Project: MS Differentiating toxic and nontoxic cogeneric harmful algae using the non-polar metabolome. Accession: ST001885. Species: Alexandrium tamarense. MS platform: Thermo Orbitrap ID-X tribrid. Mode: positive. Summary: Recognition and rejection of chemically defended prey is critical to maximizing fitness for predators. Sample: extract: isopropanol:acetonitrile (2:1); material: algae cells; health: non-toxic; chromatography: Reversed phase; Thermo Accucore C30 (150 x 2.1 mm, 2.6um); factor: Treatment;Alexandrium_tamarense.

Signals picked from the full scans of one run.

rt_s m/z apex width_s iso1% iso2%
129 823.460 5.4e5 7 - -
129 367.263 4.8e5 3 - -
129 834.500 4.1e5 9 - -
129 638.426 4.0e5 3 - -
130 653.345 3.6e6 4 44 12
130 480.787 2.7e6 3 52 -
130 530.803 2.6e6 4 61 -
130 755.521 2.5e6 3 46 -
130 481.786 2.2e6 4 70 -
130 531.802 2.1e6 3 78 -
130 978.542 7.9e5 9 71 -
130 834.615 4.8e5 4 61 -
130 704.452 4.7e5 3 - -
130 595.342 4.2e5 3 - -
130 678.458 3.9e5 3 - -
130 487.795 3.2e6 3 56 -
130 732.484 3.1e6 3 48 14
130 692.473 1.7e6 4 42 -
130 630.379 1.3e6 3 33 -
130 312.363 1.3e6 3 22 -
130 628.442 1.1e6 4 40 -
130 535.321 1.0e6 3 - -
130 1220.767 9.5e5 3 66 35
130 859.449 9.4e5 3 47 -
130 1283.701 9.3e5 3 65 -
130 790.589 8.5e5 3 37 -
130 857.492 6.6e5 3 - -
130 636.479 5.3e5 4 60 -
131 738.426 3.7e6 3 37 10
131 637.305 3.6e6 3 44 -
131 488.794 3.3e6 3 61 -
131 642.458 3.0e6 4 36 8
131 537.811 3.0e6 3 70 -
131 792.505 1.6e6 3 60 -
131 746.563 1.3e6 3 43 -
131 352.321 1.2e6 4 25 -
131 882.524 9.6e5 3 41 -
131 675.400 8.4e5 4 - -
131 1284.687 6.8e5 2 - -
131 504.390 6.4e5 2 - -
131 880.509 6.0e5 5 37 -
131 173.449 6.0e5 8 - -
131 1242.749 5.8e5 3 64 -
131 1237.793 4.4e5 3 75 -
131 894.594 3.8e5 14 - -
131 656.452 2.1e6 3 34 20
131 546.400 1.4e6 3 28 -
131 622.384 1.3e6 3 69 -
131 702.536 1.3e6 3 42 -
131 572.368 1.3e6 3 93 -
131 510.364 7.2e5 3 - -
131 644.437 6.4e5 2 38 -
131 554.426 5.5e5 3 - -
131 629.347 4.8e5 4 - -
132 878.563 1.3e6 12 50 -
132 818.505 1.2e6 7 - -
132 968.555 9.7e5 7 42 24
132 615.404 9.3e5 6 - -
132 632.393 8.0e5 3 - -
132 353.389 7.0e5 4 - -
132 420.332 6.5e5 2 - -
132 601.425 4.5e5 3 - -
132 912.620 3.9e5 2 - -
132 918.573 3.0e6 8 50 -
132 818.542 2.8e6 9 56 -
132 614.484 2.6e6 3 31 -
132 658.510 1.9e6 3 33 -
132 609.198 1.8e6 3 32 -
132 921.592 1.7e6 6 21 -
132 936.583 1.5e6 7 74 -
132 669.256 1.5e6 3 55 -
132 836.552 1.5e6 8 44 15
132 788.531 1.5e6 3 42 -
132 880.578 1.4e6 8 - -
132 640.204 1.3e6 3 49 -
132 967.503 1.0e6 4 51 -
132 623.178 8.6e5 3 45 -
132 742.510 8.5e5 3 47 -
132 674.463 8.4e5 3 47 -
132 844.557 7.9e5 3 47 -
132 792.526 7.8e5 3 44 64
132 530.405 6.7e5 4 - -
132 868.524 6.7e5 11 72 -
132 665.500 6.6e5 2 - -
132 880.593 6.4e5 6 63 -
132 934.604 6.2e5 6 - -
132 950.599 6.1e5 5 - -
132 728.425 5.6e5 3 - -
132 860.552 5.2e5 14 71 -
132 889.611 4.4e5 4 - -
132 732.424 4.3e5 3 - -
132 946.552 4.2e5 4 - -
132 856.534 3.9e5 10 - -
132 1218.392 3.9e5 3 - -
133 820.557 2.8e6 7 53 17
133 369.384 2.4e6 3 22 -
133 862.568 1.6e6 12 46 -
133 896.573 9.6e5 13 52 55
133 523.374 7.6e5 3 - -
133 832.557 6.0e5 8 54 -
133 850.568 5.4e5 10 50 -
133 910.589 4.3e5 8 48 89
133 778.510 4.1e5 6 - -
133 433.274 4.1e5 3 - -
133 929.526 3.9e5 5 68 -
134 570.458 2.6e6 3 30 -
134 985.513 1.3e6 5 47 17
134 834.573 6.3e5 11 - -
134 355.368 5.2e5 3 - -
134 805.566 4.6e5 4 - -
134 430.389 3.4e6 3 24 -
134 526.431 2.4e6 3 42 -
134 666.458 1.6e6 3 36 -
134 969.518 1.3e6 4 74 28
134 788.567 1.2e6 3 47 13
134 928.563 8.4e5 5 - -
134 896.625 6.6e5 3 59 -
134 881.582 6.2e5 20 - -
134 758.520 5.6e5 7 33 -
134 912.568 5.6e5 11 - -
134 866.599 5.2e5 7 41 -
134 822.467 4.0e5 4 - -
135 482.405 2.6e6 3 29 -
135 821.445 1.9e6 4 48 -
135 914.599 1.8e6 5 48 15
135 794.503 1.5e6 3 40 -
135 805.449 1.5e6 2 - -
135 736.500 1.3e6 3 39 -
135 694.521 7.0e5 3 62 -
135 847.487 6.4e5 4 - -
135 400.378 6.0e5 2 - -
135 848.587 4.9e5 4 - -
135 764.531 4.3e5 7 - -
135 738.515 4.1e5 3 49 -
135 694.489 1.7e6 3 37 -
135 882.573 1.1e6 4 62 -
135 736.479 8.3e5 4 50 -
135 487.361 6.0e5 3 - -
135 864.514 4.7e5 3 - -
135 713.481 4.4e5 3 89 -
135 371.101 4.3e5 3 - -
136 798.479 3.1e6 3 46 -
136 803.434 2.0e6 3 52 -
136 438.379 1.8e6 4 28 -
136 892.555 1.6e6 3 49 36
136 770.542 1.1e6 3 47 -
136 765.458 1.1e6 5 44 -
136 554.176 1.0e6 3 37 -
136 932.573 8.3e5 8 64 -
136 443.334 7.5e5 3 31 -
136 603.405 5.7e5 6 49 -
136 781.452 5.1e5 3 56 -
136 892.657 4.5e5 3 - -
136 641.144 3.9e5 4 - -
136 864.562 3.8e5 6 - -
136 691.467 3.8e5 3 63 -
136 802.547 2.7e6 4 53 12
136 676.500 7.8e5 3 28 -
136 848.631 7.3e5 4 51 -
136 901.564 5.2e5 9 - -
136 669.454 5.0e5 3 86 -
136 723.542 4.8e5 3 - -
136 381.420 4.7e5 3 - -
136 718.489 4.1e5 3 - -
136 797.568 3.9e5 3 68 -
137 388.394 2.2e6 3 25 -
137 394.353 1.2e6 3 33 -
137 636.447 1.2e6 3 38 -
137 377.326 9.4e5 3 - -
137 804.605 8.6e5 3 40 -
137 786.552 8.4e5 4 55 -
137 647.441 6.9e5 3 78 -
137 862.603 5.9e5 4 - -
137 800.531 5.7e5 7 64 -
137 612.468 4.0e5 3 - -
137 783.552 2.3e6 4 56 19
137 682.489 1.9e6 4 46 -
137 488.794 1.5e6 3 56 -
137 832.536 1.1e6 4 49 -
137 786.537 9.8e5 3 35 -
137 732.505 9.1e5 4 48 -
137 625.428 8.9e5 3 45 -
137 289.216 7.0e5 3 - -
137 603.415 6.3e5 3 116 -
137 284.295 5.1e5 3 - -
137 876.583 5.0e5 9 - -
137 568.442 4.4e5 3 - -
138 487.795 2.0e6 3 - -
138 716.552 1.5e6 3 39 -
138 760.578 1.1e6 3 43 -
138 333.300 7.8e5 3 - -
138 710.484 7.0e5 4 40 -
138 350.326 7.0e5 4 - -
138 684.468 5.4e5 3 - -
138 784.500 4.7e5 5 59 -
138 402.300 4.3e5 3 - -
138 1013.545 4.2e5 6 81 -
138 427.389 3.9e5 2 - -
139 848.588 3.5e6 3 - -
139 494.803 3.0e6 3 59 -
139 1008.589 2.9e6 5 55 -
139 587.383 1.9e6 3 65 -
139 883.528 1.8e6 6 - -
139 992.594 1.8e6 6 56 -
139 784.468 1.6e6 3 42 -
139 790.547 1.5e6 3 44 -
139 767.473 1.4e6 4 50 -
139 990.579 1.3e6 3 48 -
139 602.426 8.8e5 3 45 -
139 581.401 7.9e5 4 68 -
139 559.388 7.7e5 4 69 -
139 840.539 6.1e5 6 63 44
139 998.524 6.0e5 8 57 29
139 783.468 5.6e5 4 - -
139 605.420 5.4e5 5 43 -
139 697.363 5.2e5 2 - -
139 916.593 4.9e5 5 46 -
139 685.500 4.5e5 3 - -
139 531.274 4.5e5 4 54 -
139 528.862 4.4e5 4 69 -
139 995.534 4.0e5 3 47 -
139 501.811 3.5e6 3 61 -
139 495.802 2.5e6 3 62 -
139 823.461 2.3e6 5 45 13
139 586.384 2.2e6 3 55 -
139 620.392 1.8e6 3 32 -
139 540.387 1.8e6 3 - -
139 672.526 1.8e6 3 42 -
139 714.390 1.3e6 3 46 -
139 900.561 9.6e5 13 - -
139 422.348 6.9e5 3 24 -
139 742.421 5.6e5 3 - -
139 940.570 5.6e5 4 - -
139 846.536 5.5e5 7 - -
139 834.551 5.1e5 6 - -
139 929.618 4.3e5 18 - -
139 822.573 4.2e5 7 - -
140 628.500 2.1e6 3 41 -
140 427.303 2.0e6 3 23 -
140 872.589 1.2e6 3 71 -
140 387.311 8.6e5 3 - -
140 890.599 6.8e5 3 74 -
140 506.849 4.8e5 3 49 -
140 882.524 3.7e6 5 - -
140 807.466 2.9e6 5 56 14
140 838.547 1.4e6 3 60 13
140 908.625 1.0e6 4 64 -
140 537.375 9.0e5 3 62 -
140 356.295 6.1e5 3 - -
140 1010.596 5.5e5 6 - -
140 997.550 5.3e5 6 53 -
140 884.531 4.8e5 5 - -
140 772.455 4.1e5 3 - -
140 480.390 3.8e5 2 - -
141 629.347 3.3e6 3 51 -
141 584.473 2.8e6 3 29 -
141 898.604 2.0e6 4 64 -
141 734.463 1.2e6 3 48 -
141 942.630 1.1e6 6 70 -
141 776.531 1.0e6 3 47 -
141 863.608 8.3e5 15 - -
141 790.526 6.5e5 3 43 -
141 806.569 6.4e5 8 45 -
141 336.326 5.8e5 3 - -
141 589.429 5.4e5 3 - -
141 968.665 5.1e5 4 57 -
141 515.362 4.5e5 3 - -
141 835.555 4.2e5 5 - -
141 400.426 3.9e5 2 - -
141 860.588 1.9e6 10 57 -
141 734.520 1.2e6 3 38 29
141 776.510 1.2e6 4 51 -
141 706.489 1.1e6 3 35 -
141 728.510 1.1e6 3 50 -
141 354.337 7.9e5 7 - -
141 545.403 6.0e5 4 - -
141 898.562 5.0e5 2 - -
141 938.635 4.8e5 9 - -
141 849.476 3.9e5 7 76 -
142 540.447 2.8e6 3 34 -
142 880.613 6.2e5 4 64 -
142 496.421 2.8e6 3 29 -
142 966.703 1.7e6 2 54 -
142 431.384 1.2e6 6 25 -
142 714.536 6.9e5 3 - -
142 848.567 5.4e5 3 - -
142 980.718 5.1e5 3 79 -
142 836.586 5.0e5 4 68 -
142 758.563 4.4e5 2 - -
142 429.405 4.2e5 3 - -
143 748.407 3.3e6 3 40 37
143 668.473 2.0e6 3 43 -
143 748.535 6.7e5 6 55 -
143 885.569 5.8e5 12 - -
143 841.427 4.6e5 6 - -
143 843.577 4.1e5 3 67 -
143 924.620 1.9e6 4 63 -
143 844.521 1.5e6 7 51 -
143 862.604 1.3e6 15 - -
143 800.516 1.2e6 3 48 -
143 501.376 1.1e6 3 25 -
143 826.510 6.2e5 4 60 -
143 981.561 6.2e5 3 - -
143 852.562 5.5e5 7 65 -
143 822.498 4.5e5 3 - -
143 883.553 4.1e5 7 68 -
144 802.510 3.0e6 4 - -
144 457.350 1.9e6 3 26 -
144 722.520 1.8e6 4 52 -
144 452.395 1.6e6 3 29 -
144 340.394 1.3e6 3 - -
144 831.466 7.6e5 4 - -
144 712.514 7.3e5 6 - -
144 798.537 7.2e5 3 57 -
144 940.569 7.1e5 5 88 -
144 676.478 7.0e5 3 39 -
144 879.602 6.6e5 14 - -
144 878.578 6.4e5 6 - -
144 806.578 5.6e5 8 - -
144 670.510 5.6e5 3 - -
144 798.500 5.2e5 3 - -
144 376.319 5.0e5 4 - -
144 831.493 4.9e5 5 48 -
144 675.466 4.9e5 4 - -
144 912.550 4.1e5 7 - -
145 815.527 3.7e6 3 41 14
145 708.544 3.6e6 3 - -
145 685.578 2.3e6 4 - -
145 703.588 2.1e6 3 - -
145 331.284 1.8e6 4 - -
145 374.307 1.5e6 3 - -
145 712.430 1.5e6 4 25 -
145 683.544 1.4e6 2 - -
145 854.577 9.4e5 4 48 -
145 830.541 9.2e5 2 - -
145 348.311 8.6e5 4 - -
145 707.503 7.5e5 3 - -
145 1360.070 7.4e5 3 72 -
145 928.614 7.2e5 3 - -
145 820.482 7.1e5 2 - -
145 724.500 6.2e5 3 - -
145 713.585 6.1e5 2 - -
145 879.581 6.0e5 3 - -
145 903.594 5.2e5 4 - -
145 837.571 4.7e5 6 - -
145 744.505 4.7e5 4 75 -
145 481.314 4.5e5 2 - -
145 834.456 4.5e5 8 60 -
145 774.594 4.4e5 4 - -
145 940.614 4.2e5 4 - -
145 813.592 4.0e5 6 - -
145 954.539 4.0e5 5 - -
145 846.536 2.1e6 4 72 18
145 427.195 1.7e6 3 27 -
145 413.324 1.6e6 3 18 -
145 313.274 1.4e6 3 - -
145 792.562 1.2e6 8 37 16
145 582.407 8.7e5 3 - -
145 851.492 6.9e5 4 66 -
145 631.439 6.2e5 2 - -
146 713.511 2.4e6 4 61 -
146 828.526 1.7e6 5 45 -
146 833.481 1.7e6 4 47 -
146 406.329 1.3e6 5 24 -
146 660.424 1.3e6 3 38 45
146 838.583 1.3e6 4 63 -
146 878.599 1.2e6 19 - -
146 956.646 1.2e6 7 60 24
146 940.651 1.2e6 4 78 -
146 408.368 1.1e6 4 27 -
146 835.497 1.0e6 3 60 -
146 829.477 1.0e6 6 39 -
146 862.583 9.2e5 4 53 -
146 738.552 8.5e5 4 68 78
146 882.550 8.5e5 6 - -
146 884.565 7.8e5 16 - -
146 626.484 7.3e5 3 - -
146 587.413 7.2e5 2 - -
146 836.471 5.5e5 7 - -
146 806.542 5.5e5 4 31 -
146 1022.656 5.0e5 3 - -
146 391.342 4.8e5 4 - -
146 795.505 4.3e5 4 - -
146 860.567 4.2e5 3 - -
146 408.308 3.5e6 4 27 -
146 625.425 2.6e6 3 38 11
146 828.562 1.5e6 8 41 -
146 830.542 1.4e6 4 - -
146 228.196 1.3e6 9 - -
146 582.458 1.1e6 3 29 -
146 565.404 1.0e6 4 - -
146 901.602 9.7e5 3 - -
146 599.410 9.1e5 4 - -
146 812.589 9.0e5 5 - -
146 730.568 9.0e5 3 49 -
146 836.567 6.4e5 6 - -
146 566.407 6.4e5 2 - -
146 714.605 6.3e5 6 60 -
146 847.553 5.5e5 2 - -
146 880.594 4.9e5 3 - -
